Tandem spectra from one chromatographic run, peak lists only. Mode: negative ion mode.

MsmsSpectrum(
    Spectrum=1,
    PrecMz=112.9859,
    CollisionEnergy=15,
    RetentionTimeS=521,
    peak_list={54.9264: 0.21, 68.9463: 0.21, 83.0845: 0.61, 88.9497: 0.44, 91.1217: 0.27, 97.9308: 0.63, 99.9263: 1.00, 108.8527: 0.45}
)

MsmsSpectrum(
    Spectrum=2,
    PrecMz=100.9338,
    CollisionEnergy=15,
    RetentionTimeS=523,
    peak_list={50.5897: 1.00}
)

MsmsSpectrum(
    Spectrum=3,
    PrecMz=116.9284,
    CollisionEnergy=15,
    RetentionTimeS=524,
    peak_list={50.0567: 0.10, 54.9266: 0.08, 55.9655: 0.10, 58.9290: 0.08, 78.9345: 0.11, 94.1304: 0.14, 99.9251: 1.00, 100.0340: 0.10, 111.0439: 0.08, 116.9272: 0.27}
)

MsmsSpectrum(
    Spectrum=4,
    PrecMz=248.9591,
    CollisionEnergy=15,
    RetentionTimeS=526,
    peak_list={96.9602: 0.58, 99.9206: 0.91, 109.0173: 1.00, 112.9835: 0.85, 143.0363: 0.88, 158.8615: 0.77, 169.0185: 0.73, 221.9588: 0.65, 224.0835: 0.73}
)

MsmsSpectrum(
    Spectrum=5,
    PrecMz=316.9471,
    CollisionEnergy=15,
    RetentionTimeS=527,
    peak_list={94.8989: 0.15, 112.9879: 0.30, 116.9291: 1.00, 138.9088: 0.16, 197.8665: 0.31, 211.1136: 0.31, 247.2049: 0.20, 272.7861: 0.30}
)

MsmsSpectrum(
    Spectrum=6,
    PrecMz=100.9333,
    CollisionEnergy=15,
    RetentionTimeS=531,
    peak_list={61.4435: 0.68, 83.9296: 1.00}
)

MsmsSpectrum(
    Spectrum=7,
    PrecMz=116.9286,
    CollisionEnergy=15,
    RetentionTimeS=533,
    peak_list={74.0733: 0.18, 75.9935: 0.08, 86.9021: 0.16, 88.1065: 0.20, 97.8859: 0.13, 99.8797: 0.08, 99.9257: 1.00, 99.9289: 0.24, 99.9738: 0.11, 116.9290: 0.36}
)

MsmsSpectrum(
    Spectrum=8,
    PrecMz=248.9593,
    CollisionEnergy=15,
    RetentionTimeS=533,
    peak_list={101.9345: 0.97, 125.8852: 1.00, 232.8299: 0.65}
)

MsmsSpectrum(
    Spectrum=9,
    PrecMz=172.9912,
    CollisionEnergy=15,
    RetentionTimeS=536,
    peak_list={69.0473: 0.68, 99.9272: 0.85, 126.0399: 1.00, 143.8346: 0.54}
)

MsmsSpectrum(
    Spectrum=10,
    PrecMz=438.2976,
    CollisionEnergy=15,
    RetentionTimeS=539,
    peak_list={116.9283: 0.83, 175.8658: 1.00, 198.0395: 0.80, 225.0610: 0.77, 293.1827: 0.63, 345.2852: 0.86, 347.2574: 0.74, 376.0786: 0.74, 377.7366: 0.71, 438.2995: 0.63}
)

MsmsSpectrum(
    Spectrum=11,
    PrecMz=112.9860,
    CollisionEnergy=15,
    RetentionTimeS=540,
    peak_list={99.9268: 1.00}
)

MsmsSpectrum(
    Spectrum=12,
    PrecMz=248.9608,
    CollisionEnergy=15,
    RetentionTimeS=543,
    peak_list={122.9564: 1.00, 124.1159: 1.00, 206.1620: 0.79, 224.0856: 0.67}
)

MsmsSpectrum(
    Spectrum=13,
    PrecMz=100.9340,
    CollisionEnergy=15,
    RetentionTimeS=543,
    peak_list={99.9232: 0.79, 100.2390: 1.00, 100.7083: 0.84, 100.9272: 0.95}
)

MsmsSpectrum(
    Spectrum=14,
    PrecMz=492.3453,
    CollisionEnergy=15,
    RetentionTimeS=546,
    peak_list={168.0430: 0.10, 176.8574: 0.07, 206.8987: 0.12, 209.9117: 0.06, 211.0885: 0.07, 232.1428: 0.06, 356.0000: 0.08, 403.2629: 0.05, 404.2592: 0.07, 492.3470: 1.00}
)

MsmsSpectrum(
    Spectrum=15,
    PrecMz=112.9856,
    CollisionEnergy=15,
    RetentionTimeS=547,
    peak_list={83.9313: 0.82, 99.0928: 0.59, 99.9264: 1.00, 99.9320: 0.36}
)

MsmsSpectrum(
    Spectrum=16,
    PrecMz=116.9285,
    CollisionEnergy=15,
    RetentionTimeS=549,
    peak_list={70.0623: 0.09, 79.0666: 0.13, 80.9522: 0.06, 95.0619: 0.11, 99.9256: 1.00, 99.9797: 0.06, 100.9262: 0.15, 109.1339: 0.07, 114.9538: 0.05, 116.9281: 0.25}
)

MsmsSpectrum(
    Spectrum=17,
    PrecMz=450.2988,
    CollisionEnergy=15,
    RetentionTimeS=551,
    peak_list={78.9588: 0.23, 112.0114: 0.23, 112.9853: 0.75, 140.0110: 0.19, 225.2199: 0.37, 253.2505: 0.54, 253.2563: 0.78, 298.8394: 0.26, 299.2591: 0.27, 450.2992: 1.00}
)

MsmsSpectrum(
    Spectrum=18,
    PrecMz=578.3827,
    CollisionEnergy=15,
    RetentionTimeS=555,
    peak_list={112.9875: 0.45, 178.9222: 0.39, 245.2802: 0.40, 274.8845: 0.43, 275.8858: 0.41, 425.9476: 0.50, 518.3618: 1.00, 518.3693: 0.43, 519.3694: 0.45, 526.7825: 0.47}
)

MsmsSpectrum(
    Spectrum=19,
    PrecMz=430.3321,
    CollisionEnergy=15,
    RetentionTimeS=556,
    peak_list={100.9341: 0.31, 143.8993: 0.24, 144.9059: 0.56, 160.9003: 1.00, 161.9077: 0.38, 162.9141: 0.65, 197.8682: 0.28, 229.9712: 0.40, 241.0434: 0.55, 387.3342: 0.43}
)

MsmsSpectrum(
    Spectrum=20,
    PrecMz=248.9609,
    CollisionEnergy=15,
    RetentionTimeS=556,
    peak_list={51.8037: 0.44, 80.2870: 0.74, 161.2047: 0.93, 235.1201: 1.00}
)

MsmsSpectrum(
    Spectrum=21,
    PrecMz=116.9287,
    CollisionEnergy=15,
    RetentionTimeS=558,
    peak_list={50.9638: 0.16, 99.9266: 1.00, 100.9284: 0.17, 101.9215: 0.17, 116.9279: 0.46}
)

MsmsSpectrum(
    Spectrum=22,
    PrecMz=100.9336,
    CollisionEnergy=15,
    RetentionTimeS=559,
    peak_list={100.9316: 1.00}
)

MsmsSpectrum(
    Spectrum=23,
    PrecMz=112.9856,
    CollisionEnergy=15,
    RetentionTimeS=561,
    peak_list={54.0451: 0.08, 61.0292: 0.12, 67.0943: 0.12, 85.9166: 0.06, 86.9286: 0.10, 92.0614: 0.07, 93.8933: 0.19, 99.9257: 1.00, 105.9959: 0.24}
)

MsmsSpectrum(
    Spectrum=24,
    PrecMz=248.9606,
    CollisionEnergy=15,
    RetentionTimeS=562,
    peak_list={97.9288: 0.58, 111.0193: 0.42, 116.9284: 0.54, 132.1019: 0.36, 149.8972: 0.23, 150.0214: 0.25, 160.0060: 0.42, 179.0603: 0.22, 240.7386: 1.00}
)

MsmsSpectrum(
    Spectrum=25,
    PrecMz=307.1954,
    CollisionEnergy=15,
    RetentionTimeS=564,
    peak_list={115.9218: 0.22, 119.0489: 0.29, 141.0457: 0.28, 204.0065: 0.24, 209.0260: 0.31, 229.1435: 0.22, 238.8349: 1.00, 239.8365: 0.24, 272.9406: 0.22, 307.1960: 0.47}
)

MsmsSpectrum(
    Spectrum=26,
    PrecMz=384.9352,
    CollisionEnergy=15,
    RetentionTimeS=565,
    peak_list={108.9786: 0.56, 116.9283: 1.00, 138.9128: 0.69, 161.0632: 0.58, 180.9739: 0.58, 183.0139: 0.60, 204.9025: 0.46, 216.9710: 0.79, 271.0298: 0.56, 339.2022: 0.69}
)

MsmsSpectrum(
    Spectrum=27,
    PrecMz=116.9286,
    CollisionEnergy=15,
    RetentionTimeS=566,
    peak_list={63.0051: 0.10, 64.0895: 0.08, 65.0931: 0.13, 65.9813: 0.09, 91.0635: 0.17, 99.9256: 1.00, 100.0037: 0.09, 100.9241: 0.27, 100.9327: 0.10, 116.9287: 0.43}
)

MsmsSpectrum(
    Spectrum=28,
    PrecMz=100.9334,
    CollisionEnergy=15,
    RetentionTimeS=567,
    peak_list={99.9251: 1.00}
)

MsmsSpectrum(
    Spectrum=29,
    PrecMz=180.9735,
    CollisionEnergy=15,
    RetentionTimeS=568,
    peak_list={70.6526: 0.61, 116.9307: 0.78, 143.8952: 1.00, 144.5398: 0.78, 161.8937: 0.78}
)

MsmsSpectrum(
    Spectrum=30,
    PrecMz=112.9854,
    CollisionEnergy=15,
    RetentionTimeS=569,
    peak_list={68.0439: 0.14, 71.0123: 0.13, 83.0137: 0.12, 84.9727: 0.20, 97.9310: 0.09, 99.1124: 0.09, 99.9266: 1.00, 100.1118: 0.34, 100.8646: 0.27, 100.9481: 0.07}
)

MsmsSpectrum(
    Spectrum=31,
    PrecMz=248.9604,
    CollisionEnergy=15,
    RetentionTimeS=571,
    peak_list={116.9259: 1.00, 144.0542: 0.33, 149.9014: 0.90, 164.9760: 0.60, 181.0490: 0.29, 199.9602: 0.56}
)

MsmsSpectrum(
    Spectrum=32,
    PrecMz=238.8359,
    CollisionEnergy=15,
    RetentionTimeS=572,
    peak_list={99.9251: 0.22, 115.9165: 0.18, 115.9203: 1.00, 116.9292: 0.19, 117.9281: 0.17, 128.0487: 0.41, 132.9030: 0.17, 172.9901: 0.36, 175.8832: 0.32}
)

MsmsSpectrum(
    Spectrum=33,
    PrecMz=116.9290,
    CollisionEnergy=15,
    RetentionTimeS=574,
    peak_list={83.9323: 0.11, 86.0262: 0.07, 93.0378: 0.14, 96.1225: 0.07, 99.9258: 1.00, 100.0660: 0.14, 100.9258: 0.10, 101.1138: 0.07, 106.1409: 0.31, 116.9303: 0.36}
)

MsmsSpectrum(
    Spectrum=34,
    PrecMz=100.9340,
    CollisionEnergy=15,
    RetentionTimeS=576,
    peak_list={83.9312: 0.45, 100.9332: 1.00}
)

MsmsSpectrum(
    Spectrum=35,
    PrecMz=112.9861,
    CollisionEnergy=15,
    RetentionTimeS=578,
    peak_list={52.0330: 0.08, 65.0394: 0.23, 68.8862: 0.13, 68.9158: 0.21, 72.9322: 0.12, 75.0613: 0.11, 86.0307: 0.07, 92.0418: 0.07, 99.0552: 0.15, 99.9264: 1.00}
)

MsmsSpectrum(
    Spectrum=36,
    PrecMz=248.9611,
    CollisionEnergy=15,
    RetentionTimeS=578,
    peak_list={60.3185: 0.88, 75.5286: 1.00, 134.9790: 0.88, 188.0710: 0.94}
)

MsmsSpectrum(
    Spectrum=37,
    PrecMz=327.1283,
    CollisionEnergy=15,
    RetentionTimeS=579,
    peak_list={100.9339: 0.27, 116.9287: 1.00, 117.0751: 0.18, 176.9332: 0.15, 188.0080: 0.16, 192.9367: 0.21, 197.1915: 0.26, 248.0558: 0.17, 285.9890: 0.18, 299.2669: 0.22}
)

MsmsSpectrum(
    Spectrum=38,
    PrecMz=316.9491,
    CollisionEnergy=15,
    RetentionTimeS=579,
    peak_list={53.9608: 1.00, 97.9301: 0.61, 112.9850: 0.52, 115.9197: 0.52, 116.9273: 0.25, 155.8871: 0.52, 253.2185: 0.22, 257.1901: 0.22, 293.1075: 0.22}
)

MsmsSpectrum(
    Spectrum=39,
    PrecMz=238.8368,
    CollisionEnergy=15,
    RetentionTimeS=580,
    peak_list={94.0313: 0.42, 99.9254: 0.46, 117.9194: 0.55, 150.9168: 0.39, 155.9495: 0.71, 181.1622: 0.53, 184.0525: 0.45, 193.9159: 0.76, 214.0618: 1.00, 238.8389: 0.53}
)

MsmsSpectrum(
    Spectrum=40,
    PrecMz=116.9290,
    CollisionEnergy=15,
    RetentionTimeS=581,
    peak_list={51.0047: 0.16, 53.9555: 0.21, 74.0364: 0.13, 79.9344: 0.35, 80.9392: 0.17, 95.9424: 0.24, 99.9265: 1.00, 100.9265: 0.25, 101.9249: 0.15, 116.9292: 0.42}
)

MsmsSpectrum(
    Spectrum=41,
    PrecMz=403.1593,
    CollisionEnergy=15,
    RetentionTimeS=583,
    peak_list={116.9293: 1.00, 138.9112: 0.59, 141.0939: 0.45, 206.8977: 0.80, 207.8940: 0.39, 218.1534: 0.34, 274.8915: 0.34, 279.9833: 0.38, 337.2104: 0.61, 363.3296: 0.38}
)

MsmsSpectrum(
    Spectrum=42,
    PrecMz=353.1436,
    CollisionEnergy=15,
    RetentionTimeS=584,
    peak_list={96.9604: 0.63, 99.9253: 0.50, 100.9331: 0.61, 116.9308: 1.00, 119.0493: 0.47, 215.8481: 0.82, 218.8238: 0.55, 298.2473: 0.57, 335.2350: 0.67, 353.1487: 0.77}
)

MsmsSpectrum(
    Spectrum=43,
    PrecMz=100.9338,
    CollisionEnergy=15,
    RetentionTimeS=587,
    peak_list={69.0660: 0.47, 83.9304: 0.43, 100.9351: 1.00}
)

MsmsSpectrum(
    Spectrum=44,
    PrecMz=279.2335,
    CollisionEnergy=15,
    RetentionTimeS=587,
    peak_list={100.9330: 0.36, 101.9343: 0.34, 125.9304: 0.43, 148.9000: 0.45, 218.9525: 0.83, 224.0803: 0.60, 232.9255: 0.36, 233.9225: 0.57, 260.8651: 0.40, 279.2333: 1.00}
)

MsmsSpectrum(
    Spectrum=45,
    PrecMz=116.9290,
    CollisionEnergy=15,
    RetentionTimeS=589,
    peak_list={71.0964: 0.05, 96.0623: 0.06, 97.9668: 0.10, 99.9268: 1.00, 100.0560: 0.04, 100.9264: 0.08, 109.9629: 0.06, 116.9295: 0.58}
)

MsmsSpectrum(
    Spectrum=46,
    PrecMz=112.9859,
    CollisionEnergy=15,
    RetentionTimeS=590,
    peak_list={50.2871: 0.11, 97.9299: 0.08, 99.9267: 1.00}
)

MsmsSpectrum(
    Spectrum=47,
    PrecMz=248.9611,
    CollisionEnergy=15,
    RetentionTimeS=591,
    peak_list={92.9988: 0.37, 112.9848: 0.17, 116.9310: 0.58, 123.0455: 0.14, 197.0854: 0.23, 209.0687: 0.13, 217.9444: 0.17, 231.1278: 1.00}
)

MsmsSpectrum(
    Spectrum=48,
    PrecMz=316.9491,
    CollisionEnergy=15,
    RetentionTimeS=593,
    peak_list={99.9251: 0.67, 112.9825: 0.33, 116.9276: 0.40, 118.0301: 0.65, 124.9454: 0.62, 137.9409: 0.51, 138.9171: 0.49, 165.0171: 0.44, 282.8071: 0.35, 300.7995: 1.00}
)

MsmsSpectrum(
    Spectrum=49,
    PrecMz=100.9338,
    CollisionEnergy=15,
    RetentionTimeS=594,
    peak_list={55.9814: 0.66, 59.9147: 0.49, 77.0033: 0.89, 83.9302: 1.00, 89.0883: 0.51}
)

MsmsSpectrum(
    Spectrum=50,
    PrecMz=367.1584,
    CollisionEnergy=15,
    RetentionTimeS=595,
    peak_list={71.0503: 0.24, 83.9302: 0.18, 100.9328: 0.24, 101.9325: 0.18, 116.9239: 0.37, 116.9285: 1.00, 196.0657: 0.13, 205.1586: 0.23, 300.2592: 0.25, 367.1580: 0.79}
)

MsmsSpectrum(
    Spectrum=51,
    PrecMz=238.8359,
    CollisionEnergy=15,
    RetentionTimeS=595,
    peak_list={74.9395: 0.18, 99.9248: 0.42, 115.9203: 1.00, 116.9223: 0.32, 148.8998: 0.35, 212.0545: 0.20, 238.8358: 0.75}
)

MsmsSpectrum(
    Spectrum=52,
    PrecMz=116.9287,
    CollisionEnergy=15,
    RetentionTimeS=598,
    peak_list={50.9528: 0.09, 54.0081: 0.07, 76.0826: 0.10, 90.1193: 0.10, 91.1116: 0.07, 98.9390: 0.07, 99.9264: 1.00, 100.9243: 0.08, 100.9295: 0.26, 116.9285: 0.20}
)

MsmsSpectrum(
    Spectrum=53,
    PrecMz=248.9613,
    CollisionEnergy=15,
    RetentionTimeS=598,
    peak_list={78.9390: 0.57, 89.0475: 0.49, 96.9601: 1.00, 112.9839: 0.66, 113.9875: 0.77, 166.0652: 0.74}
)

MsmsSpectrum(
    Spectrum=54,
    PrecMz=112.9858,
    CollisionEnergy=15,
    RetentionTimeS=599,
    peak_list={54.6980: 0.07, 97.9316: 0.08, 99.1923: 0.09, 99.9253: 1.00}
)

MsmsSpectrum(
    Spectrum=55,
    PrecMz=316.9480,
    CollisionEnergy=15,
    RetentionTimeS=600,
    peak_list={112.9847: 1.00, 116.9288: 0.86, 117.0319: 0.21, 199.8553: 0.20, 232.0676: 0.25, 278.0909: 0.20}
)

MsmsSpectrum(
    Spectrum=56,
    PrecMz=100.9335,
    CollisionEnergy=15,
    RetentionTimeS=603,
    peak_list={65.9486: 0.77, 70.9434: 0.61, 71.0877: 0.50, 100.9324: 1.00}
)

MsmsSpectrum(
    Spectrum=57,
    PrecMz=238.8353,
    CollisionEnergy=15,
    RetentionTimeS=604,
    peak_list={99.9263: 0.18, 100.0298: 0.29, 106.9601: 0.30, 115.9177: 0.21, 116.9238: 0.12, 138.0320: 0.20, 176.8965: 0.17, 177.0425: 0.18, 199.8515: 0.23, 238.8374: 1.00}
)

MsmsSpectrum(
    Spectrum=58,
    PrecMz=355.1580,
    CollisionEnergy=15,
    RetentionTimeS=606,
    peak_list={84.9382: 0.04, 99.9259: 0.13, 100.9330: 0.11, 116.9288: 1.00, 117.9285: 0.08, 118.9269: 0.04, 293.1540: 0.05, 311.1692: 0.19, 312.1695: 0.04, 355.1583: 0.74}
)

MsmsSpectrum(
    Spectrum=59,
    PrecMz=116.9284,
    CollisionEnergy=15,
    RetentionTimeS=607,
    peak_list={82.9040: 0.08, 99.9249: 1.00, 100.9260: 0.40, 116.9297: 0.24}
)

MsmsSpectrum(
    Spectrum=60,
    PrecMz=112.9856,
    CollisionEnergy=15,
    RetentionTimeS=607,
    peak_list={99.9251: 1.00}
)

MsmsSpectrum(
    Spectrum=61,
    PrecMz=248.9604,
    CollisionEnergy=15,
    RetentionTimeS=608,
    peak_list={77.6813: 0.59, 117.0559: 1.00, 205.1571: 0.47, 237.0557: 0.56}
)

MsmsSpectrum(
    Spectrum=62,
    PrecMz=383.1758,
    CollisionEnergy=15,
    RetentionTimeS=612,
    peak_list={100.9349: 0.86, 107.0520: 0.37, 112.9871: 1.00, 117.9276: 0.71, 118.9287: 0.47, 199.8520: 0.42, 280.0292: 0.60, 325.1297: 0.44, 338.0681: 0.45, 350.7932: 0.79}
)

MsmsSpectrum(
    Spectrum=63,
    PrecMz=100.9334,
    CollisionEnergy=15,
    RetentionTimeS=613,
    peak_list={62.9198: 0.21, 100.9307: 0.56, 100.9346: 1.00}
)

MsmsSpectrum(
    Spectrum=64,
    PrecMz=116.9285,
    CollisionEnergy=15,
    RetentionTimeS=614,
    peak_list={61.9040: 0.36, 71.0736: 0.13, 76.0465: 0.16, 79.9602: 0.12, 85.0292: 0.18, 86.8738: 0.32, 99.9252: 1.00, 100.9260: 0.44, 101.9261: 0.35, 109.9117: 0.14}
)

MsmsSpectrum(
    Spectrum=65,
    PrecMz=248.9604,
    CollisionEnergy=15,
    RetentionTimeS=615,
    peak_list={59.2467: 0.42, 87.0468: 0.73, 148.9026: 0.45, 158.6776: 1.00, 201.2717: 0.48, 205.9664: 0.42}
)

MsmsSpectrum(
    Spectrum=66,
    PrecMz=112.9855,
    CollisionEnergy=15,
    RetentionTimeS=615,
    peak_list={99.9249: 1.00, 99.9591: 0.55, 100.3077: 0.84}
)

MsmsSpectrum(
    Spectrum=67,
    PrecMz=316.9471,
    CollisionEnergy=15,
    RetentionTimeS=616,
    peak_list={99.9272: 0.31, 116.9301: 1.00, 149.0589: 0.27, 194.9855: 0.44, 207.0834: 0.34, 226.9692: 0.23, 232.8305: 0.23, 283.8446: 0.31}
)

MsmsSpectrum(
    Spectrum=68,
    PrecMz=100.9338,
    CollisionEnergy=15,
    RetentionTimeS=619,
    peak_list={83.9312: 1.00, 100.9341: 0.26}
)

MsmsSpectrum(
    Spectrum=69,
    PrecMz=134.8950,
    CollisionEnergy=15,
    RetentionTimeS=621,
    peak_list={75.2680: 0.58, 99.9238: 0.54, 118.3263: 0.88, 134.8910: 1.00}
)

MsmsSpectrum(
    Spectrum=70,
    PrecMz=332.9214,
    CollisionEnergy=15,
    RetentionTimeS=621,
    peak_list={61.9111: 0.11, 96.9557: 0.09, 112.9864: 0.15, 172.8397: 0.05, 199.8859: 0.13, 265.1487: 1.00, 266.0464: 0.05, 267.1404: 0.10, 288.7374: 0.07, 321.0713: 0.06}
)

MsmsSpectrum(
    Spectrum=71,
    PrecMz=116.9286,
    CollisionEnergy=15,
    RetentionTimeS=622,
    peak_list={67.9591: 0.14, 88.9634: 0.12, 99.8595: 0.17, 99.9246: 1.00, 100.8789: 0.12, 110.1077: 0.14}
)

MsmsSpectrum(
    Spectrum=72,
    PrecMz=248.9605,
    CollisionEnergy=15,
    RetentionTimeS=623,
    peak_list={116.9294: 1.00, 192.0571: 0.78, 193.0582: 0.84}
)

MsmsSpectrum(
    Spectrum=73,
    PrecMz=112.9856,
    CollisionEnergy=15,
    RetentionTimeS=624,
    peak_list={97.0948: 0.29, 99.9258: 1.00}
)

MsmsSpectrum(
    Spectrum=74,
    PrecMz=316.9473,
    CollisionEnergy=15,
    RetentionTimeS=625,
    peak_list={99.9269: 0.35, 112.9858: 1.00, 116.9291: 0.41, 164.9742: 0.27, 199.8539: 0.26, 200.2391: 0.29, 217.0280: 0.22, 232.0759: 0.26, 233.8284: 0.25, 294.0702: 0.44}
)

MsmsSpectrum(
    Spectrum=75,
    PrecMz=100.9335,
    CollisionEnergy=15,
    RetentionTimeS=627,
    peak_list={99.9258: 1.00, 100.9284: 0.32, 100.9328: 0.22}
)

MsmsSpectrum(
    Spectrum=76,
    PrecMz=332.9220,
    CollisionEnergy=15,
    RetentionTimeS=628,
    peak_list={66.0059: 0.05, 96.9606: 0.13, 112.9838: 0.19, 118.9291: 0.11, 136.9144: 0.07, 198.8672: 0.05, 200.9846: 0.05, 265.1487: 1.00, 267.1466: 0.14, 289.1039: 0.08}
)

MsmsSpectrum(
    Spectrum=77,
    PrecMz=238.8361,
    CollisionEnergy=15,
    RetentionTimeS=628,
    peak_list={99.9249: 0.59, 112.0477: 0.25, 115.9206: 1.00, 116.9183: 0.34, 162.0202: 0.70, 194.9065: 0.92, 195.0017: 0.37, 238.8362: 1.00}
)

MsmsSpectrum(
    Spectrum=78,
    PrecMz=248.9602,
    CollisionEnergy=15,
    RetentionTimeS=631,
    peak_list={125.9268: 0.66, 147.9738: 0.57, 189.0069: 1.00, 207.0530: 0.57, 232.9339: 0.63}
)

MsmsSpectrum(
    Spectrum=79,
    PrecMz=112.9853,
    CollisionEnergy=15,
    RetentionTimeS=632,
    peak_list={99.9254: 1.00, 100.1718: 0.32, 100.1761: 0.20}
)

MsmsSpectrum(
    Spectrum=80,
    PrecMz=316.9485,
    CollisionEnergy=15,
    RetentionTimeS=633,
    peak_list={112.9856: 1.00, 138.9132: 0.57, 173.1454: 0.21, 175.0416: 0.27, 189.0933: 0.27, 208.9782: 0.34, 255.9967: 0.21, 259.0498: 0.21}
)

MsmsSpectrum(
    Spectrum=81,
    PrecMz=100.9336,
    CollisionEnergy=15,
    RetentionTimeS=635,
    peak_list={83.9310: 1.00, 100.9348: 0.57}
)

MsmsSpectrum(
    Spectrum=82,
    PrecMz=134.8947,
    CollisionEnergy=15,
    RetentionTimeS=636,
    peak_list={100.9264: 1.00}
)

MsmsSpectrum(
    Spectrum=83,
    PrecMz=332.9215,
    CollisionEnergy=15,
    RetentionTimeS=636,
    peak_list={112.9849: 0.42, 116.9279: 0.57, 169.0446: 0.30, 174.8264: 0.27, 265.0461: 0.21, 265.1487: 1.00, 267.1429: 0.23, 277.0838: 0.34, 315.2515: 0.19, 317.1772: 0.21}
)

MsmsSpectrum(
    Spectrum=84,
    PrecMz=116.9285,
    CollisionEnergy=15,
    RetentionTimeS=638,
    peak_list={79.1033: 0.54, 90.0441: 0.33, 99.9247: 1.00, 100.9260: 0.33, 112.9375: 0.31, 116.9282: 0.61}
)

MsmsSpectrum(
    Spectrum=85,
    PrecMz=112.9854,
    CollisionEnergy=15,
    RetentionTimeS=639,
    peak_list={55.3115: 0.31, 99.9250: 1.00}
)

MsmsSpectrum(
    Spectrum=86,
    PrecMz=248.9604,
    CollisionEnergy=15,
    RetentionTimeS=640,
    peak_list={136.8325: 0.59, 183.1353: 1.00}
)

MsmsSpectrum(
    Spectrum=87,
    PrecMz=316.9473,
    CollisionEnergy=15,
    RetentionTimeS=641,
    peak_list={112.9881: 0.86, 113.0683: 0.63, 116.9274: 0.49, 193.1055: 0.57, 204.9020: 0.71, 216.0436: 0.80, 250.0146: 0.54, 271.9779: 0.63, 272.0032: 1.00}
)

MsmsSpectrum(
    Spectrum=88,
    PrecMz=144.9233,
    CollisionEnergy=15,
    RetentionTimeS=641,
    peak_list={99.9275: 1.00}
)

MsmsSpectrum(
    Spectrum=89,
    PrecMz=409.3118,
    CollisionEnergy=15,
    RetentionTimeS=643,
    peak_list={116.9277: 0.12, 195.0506: 0.10, 206.8984: 0.11, 209.0779: 0.10, 323.2050: 0.17, 335.2383: 0.18, 367.1949: 0.25, 368.9003: 0.13, 394.2780: 0.10, 409.3130: 1.00}
)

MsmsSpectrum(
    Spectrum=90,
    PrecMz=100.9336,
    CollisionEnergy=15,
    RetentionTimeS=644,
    peak_list={99.9254: 0.83, 99.9288: 0.53, 100.9283: 1.00, 100.9336: 0.65}
)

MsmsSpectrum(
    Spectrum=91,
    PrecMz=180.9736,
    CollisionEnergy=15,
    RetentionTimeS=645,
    peak_list={99.9233: 0.69, 123.0119: 1.00}
)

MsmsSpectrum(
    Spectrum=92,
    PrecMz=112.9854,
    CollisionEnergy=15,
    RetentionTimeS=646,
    peak_list={99.9259: 1.00}
)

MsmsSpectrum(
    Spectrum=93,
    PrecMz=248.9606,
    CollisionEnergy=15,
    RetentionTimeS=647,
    peak_list={86.5967: 0.85, 110.0435: 0.86, 179.4559: 1.00, 234.1069: 0.67}
)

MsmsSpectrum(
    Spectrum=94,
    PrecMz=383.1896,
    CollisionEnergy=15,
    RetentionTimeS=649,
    peak_list={112.9853: 0.58, 116.9287: 0.57, 123.0269: 0.12, 172.9902: 0.15, 189.0311: 0.17, 205.2095: 0.24, 225.9161: 0.20, 281.2495: 0.46, 321.1863: 0.29, 383.1893: 1.00}
)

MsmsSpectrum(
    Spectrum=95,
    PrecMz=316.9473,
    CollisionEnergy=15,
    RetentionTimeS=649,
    peak_list={101.9260: 0.39, 112.9845: 1.00, 112.9880: 0.32, 114.9913: 0.48, 116.9303: 0.33, 134.9538: 0.39, 144.9556: 0.40, 184.1100: 0.35, 216.8371: 0.40, 290.9180: 0.28}
)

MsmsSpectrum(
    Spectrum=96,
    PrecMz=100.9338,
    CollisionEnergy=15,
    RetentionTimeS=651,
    peak_list={50.0385: 0.64, 74.9031: 1.00, 81.8883: 0.73, 83.9612: 0.64, 100.9305: 0.99, 100.9347: 0.78}
)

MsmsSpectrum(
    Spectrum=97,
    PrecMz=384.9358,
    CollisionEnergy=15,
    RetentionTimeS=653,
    peak_list={89.0243: 0.56, 100.0091: 1.00, 112.9836: 0.34, 113.9915: 0.98, 116.9274: 0.98, 172.9907: 0.36, 250.0402: 0.54, 276.2037: 0.27}
)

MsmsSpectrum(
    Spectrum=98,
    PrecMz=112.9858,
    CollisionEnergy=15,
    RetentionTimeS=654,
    peak_list={54.0854: 0.11, 55.0601: 0.14, 86.8866: 0.10, 99.9258: 1.00}
)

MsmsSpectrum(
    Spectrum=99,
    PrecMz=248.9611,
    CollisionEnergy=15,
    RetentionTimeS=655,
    peak_list={112.9859: 1.00, 118.9462: 0.83, 125.0259: 0.41, 181.2261: 0.53, 187.8037: 0.77}
)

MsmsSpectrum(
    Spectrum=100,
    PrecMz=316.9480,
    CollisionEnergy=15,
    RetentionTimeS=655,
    peak_list={112.9862: 1.00, 116.9307: 0.33, 130.9466: 0.44, 245.1017: 0.81, 270.9731: 0.38, 300.8040: 0.48}
)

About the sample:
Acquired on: Waters SYNAPT G2-S
